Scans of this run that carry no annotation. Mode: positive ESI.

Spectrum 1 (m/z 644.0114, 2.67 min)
[329.9610]=1 [342.0727]=1
[457.2265]=1 [493.2910]=1
[497.6624]=1 [502.5999]=1
[518.0312]=1 [521.5280]=1
[562.0054]=1 [582.0165]=1
[584.9580]=1 [587.0004]=1
[602.0236]=6 [603.0349]=1
[612.1617]=1 [622.0331]=2
[631.0027]=1 [640.6165]=1
[641.0031]=22 [641.2379]=1
[641.5073]=6 [641.6843]=1
[642.0073]=3 [644.0113]=100

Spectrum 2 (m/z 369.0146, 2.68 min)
[161.1275]=53 [174.9905]=38
[183.9165]=39 [185.9361]=39
[196.9701]=47 [210.0653]=53
[212.9038]=42 [213.1074]=38
[215.1760]=41 [219.9394]=47
[233.0597]=38 [243.2030]=50
[247.9280]=100 [248.9824]=56
[249.9260]=45 [263.1383]=44
[271.9305]=39 [276.9754]=52
[287.9454]=38 [289.9240]=39
[297.9696]=42 [298.1288]=42
[299.9885]=44 [313.9499]=41
[320.0886]=42 [320.1185]=38
[325.0887]=38 [327.2519]=36
[333.1897]=45 [341.2371]=56
[351.1460]=38 [353.9635]=72
[360.8795]=41

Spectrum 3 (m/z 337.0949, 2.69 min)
[84.0467]=100 [86.0979]=38
[120.0825]=51 [136.0110]=36
[139.0126]=42 [160.9898]=49
[175.0093]=42 [176.1027]=47
[177.0538]=56 [183.0862]=53
[192.9447]=42 [201.0482]=38
[211.1474]=42 [212.9116]=56
[213.1207]=67 [221.0114]=64
[251.0586]=73 [263.9751]=36
[265.2461]=38 [267.0711]=80
[273.1488]=44 [286.9235]=40
[292.8936]=51 [294.8927]=56
[295.0489]=73 [296.8973]=36
[307.1552]=38 [313.2012]=98
[314.9117]=51 [319.1924]=47
[331.2080]=78 [335.1617]=42
[335.2309]=40

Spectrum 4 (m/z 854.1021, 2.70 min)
[138.0577]=7 [181.0932]=7
[233.0475]=11 [233.0792]=95
[233.1221]=6 [237.1387]=7
[262.0682]=7 [319.1951]=8
[336.9667]=11 [366.1518]=8
[383.0588]=8 [385.1250]=8
[436.6675]=8 [445.2420]=7
[455.7634]=7 [461.2143]=7
[545.2949]=7 [594.3625]=7
[605.7535]=6 [617.3305]=7
[620.5221]=7 [622.0122]=15
[622.0443]=22 [631.5524]=8
[644.0081]=100 [645.0018]=10
[658.1801]=8 [676.6372]=8
[693.3340]=6 [694.0408]=8
[732.4445]=6 [737.2205]=11
[787.3111]=9 [806.6600]=6
[835.0114]=10 [851.3965]=6

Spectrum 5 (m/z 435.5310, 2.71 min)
[95.0228]=2 [119.0501]=14
[146.1642]=5 [147.0441]=100
[148.0465]=7 [155.1149]=3
[201.0559]=3 [203.1137]=4
[204.0987]=74 [205.1069]=2
[218.1189]=4 [221.1301]=10
[226.0449]=2 [274.1825]=3
[275.1726]=26 [276.1730]=3
[292.2003]=53 [293.2026]=6
[323.0893]=3 [421.2187]=2
[433.9319]=2

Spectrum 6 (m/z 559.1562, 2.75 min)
[83.0066]=9 [109.0278]=7
[147.0479]=5 [157.0063]=4
[162.0527]=100 [163.0620]=18
[171.0007]=7 [172.0645]=6
[190.0075]=6 [190.0479]=26
[191.0520]=4 [192.0588]=8
[204.0603]=6 [204.0997]=4
[208.0201]=4 [208.0577]=18
[210.0602]=5 [236.9484]=4
[246.0043]=4 [262.0640]=4
[279.1326]=5 [281.8636]=4
[288.9333]=6 [289.0146]=4
[291.1040]=4 [316.0786]=10
[324.1171]=4 [334.0901]=11
[352.0955]=9 [353.1201]=5
[399.0958]=4 [451.2269]=5
[471.2884]=4 [541.1527]=4
[550.6158]=5 [552.2300]=6

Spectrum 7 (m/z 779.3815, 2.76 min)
[91.0373]=9 [126.0536]=17
[138.0545]=76 [144.0645]=18
[150.0597]=8 [168.0641]=45
[169.0707]=9 [187.0719]=13
[199.1109]=8 [204.0828]=67
[205.0796]=10 [234.1044]=12
[283.2147]=9 [359.0852]=9
[366.1371]=100 [367.1329]=12
[367.1592]=12 [425.0908]=9
[457.1157]=8 [462.2124]=11
[463.9353]=8 [468.1057]=8
[468.9874]=9 [478.5722]=11
[508.5093]=10 [528.0072]=9
[528.2522]=10 [538.4302]=11
[545.2872]=47 [546.2996]=8
[617.8204]=15 [639.5181]=10
[641.0053]=8 [644.0097]=9
[731.2799]=9 [779.3708]=9

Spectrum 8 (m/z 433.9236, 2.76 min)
[93.0702]=2 [110.0699]=5
[119.0489]=15 [129.1375]=4
[136.0649]=2 [147.0102]=4
[147.0437]=100 [155.1129]=2
[156.0719]=3 [162.0923]=3
[195.1001]=3 [203.1167]=9
[204.1005]=56 [218.1168]=3
[221.1269]=9 [274.1898]=8
[275.1740]=12 [292.1522]=3
[292.1985]=31 [308.0857]=2
[322.1964]=3 [396.2221]=2
[408.4720]=2 [409.4527]=3
[413.4833]=3 [424.0128]=2

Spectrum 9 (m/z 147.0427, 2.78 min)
[86.0614]=6 [91.0525]=15
[92.0584]=7 [97.0102]=7
[105.0451]=5 [110.0975]=8
[119.0488]=28 [119.0862]=7
[120.0514]=14 [124.0146]=16
[147.0432]=100

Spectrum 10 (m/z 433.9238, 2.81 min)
[86.0952]=4 [109.0308]=3
[110.0725]=3 [116.0674]=3
[119.0524]=3 [126.0527]=3
[147.0432]=100 [155.0580]=3
[156.0741]=9 [176.1073]=4
[179.0245]=3 [183.1486]=6
[203.1132]=5 [204.1006]=63
[218.1151]=4 [221.1208]=3
[255.1567]=3 [257.0132]=3
[274.1818]=4 [275.1668]=11
[277.1664]=3 [290.0248]=3
[291.0576]=4 [292.2027]=39
[310.0938]=3 [313.1664]=3
[321.2121]=5 [346.9079]=4
[348.1145]=4 [378.2129]=6
[396.2323]=4 [418.2101]=3
[418.2460]=3 [421.2010]=4
[429.7903]=3 [432.2332]=4

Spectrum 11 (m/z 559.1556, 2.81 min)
[90.9763]=6 [116.0690]=9
[134.0564]=10 [144.0483]=6
[161.9647]=7 [162.0540]=100
[164.0574]=6 [169.0901]=7
[181.0358]=5 [186.9465]=6
[188.1095]=6 [190.0476]=13
[191.0493]=6 [207.0334]=7
[208.0539]=35 [209.0652]=19
[219.1076]=6 [240.0492]=6
[251.0422]=6 [261.0121]=6
[262.0689]=8 [286.8259]=5
[297.0599]=6 [299.0746]=6
[334.0856]=19 [350.0668]=6
[352.1029]=17 [353.1039]=15
[393.7059]=6 [427.9713]=9
[443.0965]=10 [486.0078]=5
[499.8505]=6 [516.3173]=7
[524.7065]=7 [543.2964]=7

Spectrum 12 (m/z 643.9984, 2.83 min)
[101.0706]=9 [138.0569]=11
[139.0373]=15 [142.0566]=10
[162.0482]=14 [166.0904]=11
[183.9538]=11 [211.8767]=10
[276.7714]=16 [279.9945]=12
[283.8920]=9 [309.9434]=9
[315.9587]=11 [321.2017]=12
[335.0778]=11 [337.1560]=9
[399.0042]=10 [401.9367]=10
[423.1508]=12 [445.5435]=10
[458.9911]=11 [482.2799]=12
[531.5616]=10 [565.5911]=11
[579.4617]=12 [602.0206]=71
[603.0122]=12 [619.9500]=9
[620.6569]=11 [622.0291]=20
[623.0087]=11 [629.7810]=11
[641.0002]=100 [641.2772]=12
[641.5018]=48 [641.6288]=11

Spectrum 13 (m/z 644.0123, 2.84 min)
[138.0551]=10 [144.0611]=4
[162.0503]=6 [167.0100]=4
[168.0588]=3 [204.0799]=3
[225.0781]=4 [241.9843]=6
[244.9003]=4 [247.0290]=4
[287.0960]=3 [290.9265]=3
[313.0937]=4 [330.1972]=5
[331.1929]=6 [335.1759]=4
[339.1429]=3 [348.9552]=3
[356.0526]=3 [366.1374]=5
[385.8800]=4 [421.1064]=5
[423.0696]=6 [455.9830]=4
[523.3054]=4 [526.9227]=5
[540.0132]=8 [556.3186]=4
[601.9291]=4 [602.0253]=30
[606.1039]=4 [614.6029]=4
[619.9764]=6 [641.0054]=33
[642.0076]=5 [644.0112]=100

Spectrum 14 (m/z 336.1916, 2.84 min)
[82.0579]=23 [84.0403]=26
[86.0977]=24 [89.0597]=28
[109.0670]=47 [120.0773]=67
[143.1181]=22 [151.0461]=34
[153.0634]=40 [175.9459]=28
[176.1048]=42 [178.0608]=28
[184.0720]=24 [186.0165]=38
[204.0360]=26 [223.1060]=100
[233.1414]=25 [233.1636]=49
[236.9211]=36 [241.0937]=23
[246.0332]=24 [253.1517]=23
[261.1513]=68 [304.9392]=20
[313.1976]=23 [329.2021]=22
[331.2068]=75 [332.2100]=26

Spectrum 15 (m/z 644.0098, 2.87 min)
[155.0819]=3 [159.0776]=3
[171.1110]=3 [183.0005]=3
[204.0870]=4 [246.9712]=4
[264.0202]=3 [290.9083]=3
[294.9917]=3 [355.2397]=3
[363.2310]=3 [367.1456]=3
[385.9659]=3 [393.9722]=4
[407.1678]=3 [410.0488]=3
[431.1672]=3 [439.1066]=3
[456.9984]=3 [462.1175]=3
[484.5404]=3 [493.9227]=3
[570.6733]=3 [573.8629]=3
[579.3114]=3 [594.0816]=3
[602.0142]=12 [603.0344]=3
[609.7761]=3 [637.9681]=3
[640.8327]=3 [641.0005]=19
[641.4492]=3 [642.3187]=3
[642.3600]=4 [644.0129]=100

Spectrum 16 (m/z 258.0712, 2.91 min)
[110.0607]=10 [118.9442]=9
[124.0813]=5 [129.8923]=6
[139.1151]=6 [147.0305]=10
[157.0929]=10 [157.9556]=11
[165.0086]=6 [181.0136]=7
[184.0198]=7 [195.0616]=13
[204.0817]=6 [212.0915]=10
[224.0532]=5 [227.0313]=8
[232.0346]=9 [235.0495]=9
[245.0255]=7 [248.1108]=6
[258.0742]=100

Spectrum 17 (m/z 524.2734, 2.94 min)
[126.0240]=9 [128.0914]=8
[129.1076]=9 [146.0564]=9
[147.0383]=38 [177.0526]=100
[178.0587]=15 [208.0104]=11
[212.0968]=10 [234.1029]=10
[235.1159]=9 [245.0700]=10
[265.1476]=13 [275.1723]=14
[316.1756]=12 [329.0786]=11
[341.0724]=10 [345.0833]=9
[346.1184]=18 [348.2253]=15
[349.2386]=18 [360.2484]=13
[374.4549]=9 [375.8138]=12
[378.2393]=10 [422.0078]=10
[431.0311]=9 [433.2230]=10
[467.4747]=11 [481.1142]=10
[507.1882]=16 [508.7352]=11
[521.5164]=17 [522.1837]=9
[522.6246]=13 [524.2800]=94

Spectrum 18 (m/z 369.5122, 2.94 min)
[175.0078]=39 [185.9463]=35
[188.9457]=36 [201.7655]=38
[219.2005]=39 [224.0311]=41
[228.9730]=35 [238.9191]=39
[254.9116]=35 [267.9388]=62
[285.9438]=51 [288.9790]=89
[290.9490]=35 [300.8940]=45
[307.9449]=39 [309.6779]=43
[313.9362]=39 [333.9549]=35
[334.9466]=35 [337.9944]=55
[338.9992]=46 [348.0124]=89
[348.6883]=51 [349.0028]=100
[350.9988]=49 [360.0040]=36
[367.2091]=36

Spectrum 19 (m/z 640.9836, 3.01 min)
[133.0542]=29 [169.0958]=29
[183.1550]=32 [194.0531]=27
[210.1098]=34 [215.1488]=38
[266.8859]=26 [269.9384]=38
[282.0547]=30 [292.1460]=30
[297.9840]=29 [320.8914]=26
[333.9548]=27 [358.2242]=38
[368.9881]=26 [415.9871]=31
[423.1596]=26 [424.2419]=26
[432.2892]=50 [436.9765]=27
[460.9713]=30 [463.1940]=28
[476.5058]=37 [477.9802]=28
[498.2581]=28 [503.1487]=30
[507.1740]=32 [521.1019]=28
[527.9459]=33 [529.3387]=34
[562.0038]=67 [582.0163]=61
[592.8899]=29 [602.0262]=100
[602.7881]=27 [638.3807]=30

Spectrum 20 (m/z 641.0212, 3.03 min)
[97.0300]=29 [109.0310]=22
[157.0990]=31 [168.9711]=25
[202.9560]=27 [207.0620]=23
[229.9191]=21 [237.1378]=22
[246.9255]=23 [270.9267]=25
[287.9390]=22 [319.8624]=27
[331.0899]=22 [348.0449]=22
[356.8798]=22 [378.1783]=27
[398.0595]=22 [411.6773]=24
[416.3098]=24 [425.1643]=24
[438.9687]=24 [460.1935]=28
[476.9830]=37 [488.1208]=31
[515.1295]=23 [539.6288]=22
[539.9995]=55 [542.0175]=21
[557.0980]=22 [565.1998]=35
[567.9828]=21 [580.2875]=27
[601.9564]=36 [602.0135]=100
[603.0103]=55 [638.9404]=38

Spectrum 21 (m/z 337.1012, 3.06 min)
[87.0463]=5 [142.9365]=4
[145.0282]=3 [177.0470]=4
[192.9913]=5 [200.0936]=3
[203.0001]=7 [210.0922]=6
[214.9136]=3 [216.9912]=8
[220.8661]=3 [234.1905]=3
[242.8685]=3 [255.0999]=5
[262.0457]=5 [269.1065]=4
[275.1263]=9 [277.9051]=4
[285.0950]=4 [289.0574]=3
[293.1427]=4 [295.0541]=4
[296.0429]=5 [301.0735]=5
[302.1273]=3 [307.1072]=4
[309.1476]=4 [313.0515]=6
[314.9404]=3 [318.1750]=4
[326.1467]=5 [331.2087]=14
[335.1755]=4 [337.1036]=100

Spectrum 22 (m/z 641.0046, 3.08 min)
[180.9795]=11 [197.1258]=10
[213.0718]=10 [230.9296]=10
[248.9849]=9 [261.0236]=10
[265.9404]=10 [288.9274]=9
[304.0152]=15 [326.1711]=10
[332.0091]=12 [343.1526]=10
[363.0724]=10 [371.9717]=9
[390.9854]=17 [420.8886]=9
[424.1388]=13 [440.1160]=11
[457.1696]=9 [476.9289]=10
[478.1103]=14 [488.0728]=14
[490.1352]=9 [493.9956]=9
[497.8843]=10 [498.0679]=10
[509.1405]=13 [519.0519]=9
[540.0039]=15 [541.9921]=11
[558.6683]=9 [567.7235]=12
[602.0307]=30 [611.2714]=13
[622.0150]=13 [641.0035]=100

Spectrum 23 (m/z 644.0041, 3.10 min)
[132.0817]=2 [173.0701]=3
[182.0768]=3 [196.0416]=2
[200.1798]=2 [227.1362]=3
[246.0078]=2 [270.1740]=2
[290.9282]=2 [295.1723]=2
[307.0467]=2 [324.9012]=2
[364.4141]=2 [373.0628]=3
[423.1949]=2 [480.2589]=3
[494.2866]=2 [498.5706]=3
[520.1983]=3 [526.0839]=2
[562.0173]=2 [575.3247]=2
[578.9492]=2 [582.0218]=7
[602.0219]=14 [603.0356]=2
[604.1805]=2 [617.3705]=3
[618.2082]=2 [636.9769]=2
[640.8752]=2 [641.0044]=17
[641.4048]=2 [641.5053]=8
[641.8945]=2 [644.0093]=100

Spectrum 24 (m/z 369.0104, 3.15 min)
[99.9855]=35 [125.9902]=47
[148.9609]=37 [175.1469]=33
[181.0677]=41 [191.9548]=48
[195.0480]=79 [197.0572]=47
[208.0558]=39 [222.0605]=39
[261.0964]=59 [277.0922]=33
[277.7102]=40 [290.9348]=36
[302.7524]=33 [302.9937]=32
[312.3846]=35 [339.0034]=61
[339.2210]=48 [348.7182]=53
[349.0133]=52 [360.0073]=100
[361.0112]=48 [362.1751]=32
[362.2465]=49 [367.2074]=56

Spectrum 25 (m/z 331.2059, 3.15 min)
[105.0319]=7 [109.1003]=5
[119.0483]=6 [130.9115]=8
[137.0627]=6 [142.0625]=6
[149.0512]=10 [160.0629]=7
[174.0887]=6 [176.9477]=5
[202.9345]=9 [202.9886]=5
[203.1486]=9 [225.0427]=4
[231.0995]=6 [237.9535]=5
[240.0092]=6 [243.0065]=9
[246.8756]=6 [247.0821]=6
[251.0427]=5 [252.8919]=7
[261.0416]=14 [271.0429]=4
[278.2404]=5 [281.0710]=8
[284.0761]=4 [284.9193]=5
[303.1339]=4 [307.9945]=5
[329.1836]=9 [331.2051]=100

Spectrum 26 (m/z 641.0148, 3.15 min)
[141.0751]=6 [162.0496]=10
[167.9405]=7 [195.1126]=7
[228.0007]=6 [243.1636]=10
[244.1056]=6 [265.9411]=8
[266.0356]=7 [267.9491]=7
[271.9488]=7 [316.1598]=6
[340.9935]=11 [346.8672]=7
[349.9203]=7 [350.9872]=8
[359.0880]=7 [374.9709]=7
[378.0403]=6 [414.3438]=6
[418.0558]=8 [447.1613]=6
[456.1188]=6 [498.8107]=7
[541.9995]=8 [563.3022]=7
[569.1239]=9 [590.6562]=7
[596.1037]=6 [602.0203]=26
[619.9785]=9 [622.0546]=7
[637.9728]=10 [638.8236]=7
[639.3246]=8 [641.0078]=100

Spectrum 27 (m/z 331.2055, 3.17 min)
[84.0840]=7 [99.9892]=13
[143.0839]=7 [149.0608]=22
[189.9996]=9 [205.0973]=12
[216.0708]=6 [223.1468]=9
[230.1938]=6 [231.1324]=9
[236.2076]=7 [242.9194]=7
[243.2657]=5 [244.9305]=7
[261.0260]=7 [270.9045]=9
[300.0792]=12 [303.1725]=7
[304.9648]=9 [315.1204]=6
[328.0143]=10 [329.1907]=6
[331.2042]=100

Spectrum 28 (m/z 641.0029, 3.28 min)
[165.0689]=14 [167.9311]=26
[169.1302]=13 [184.0261]=15
[186.9544]=19 [193.0309]=16
[199.1175]=13 [212.0474]=19
[274.0017]=15 [299.2214]=14
[302.9951]=17 [317.0854]=14
[317.9985]=17 [337.2076]=14
[339.2155]=14 [341.1067]=14
[363.1484]=22 [460.1527]=19
[462.0364]=19 [499.9791]=13
[501.9729]=14 [538.6365]=20
[542.5179]=14 [546.6167]=13
[550.7223]=18 [571.6330]=16
[582.0099]=20 [593.0610]=18
[602.0239]=36 [603.0344]=13
[615.1838]=18 [620.3176]=13
[622.0333]=21 [635.1991]=13
[638.6381]=17 [641.0071]=100

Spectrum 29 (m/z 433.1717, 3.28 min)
[117.9969]=7 [122.0122]=6
[142.9657]=9 [145.0333]=7
[151.0770]=6 [152.9824]=6
[154.0947]=9 [156.9836]=6
[178.9989]=7 [184.9738]=10
[195.0126]=8 [206.8710]=7
[215.1381]=12 [231.0117]=8
[240.1219]=6 [243.0851]=7
[251.0346]=7 [258.1189]=8
[275.1253]=6 [293.2078]=5
[299.9586]=5 [302.0576]=9
[304.1855]=5 [313.1068]=8
[337.2041]=11 [342.2589]=6
[350.6725]=7 [385.1288]=8
[385.2224]=6 [393.4066]=9
[398.4649]=6 [405.0763]=6
[405.1761]=6 [418.1538]=5
[420.0099]=9 [433.1675]=100

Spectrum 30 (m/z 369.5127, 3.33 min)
[89.9661]=36 [147.1120]=47
[223.0645]=36 [243.9369]=67
[247.9305]=49 [265.9430]=47
[269.9424]=53 [276.9847]=43
[291.9404]=40 [299.9957]=49
[306.9990]=44 [307.9568]=51
[309.9686]=53 [312.0661]=39
[313.9312]=39 [322.2015]=43
[325.0669]=44 [327.7360]=36
[327.9921]=51 [328.9984]=37
[332.9714]=54 [348.4318]=39
[348.6844]=37 [355.9613]=41
[358.0020]=56 [359.0039]=96
[360.0087]=100 [363.2249]=37

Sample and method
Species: Homo sapiens
Mass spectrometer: impact
Preparation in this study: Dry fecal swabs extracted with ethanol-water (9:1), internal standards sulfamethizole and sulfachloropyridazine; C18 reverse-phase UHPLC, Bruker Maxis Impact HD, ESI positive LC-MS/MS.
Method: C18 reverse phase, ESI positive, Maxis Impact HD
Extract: ethanol-water (9:1)
Time: day 18
Clinical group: healthy
Material: feces
Data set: Malawi Legume Study
MassIVE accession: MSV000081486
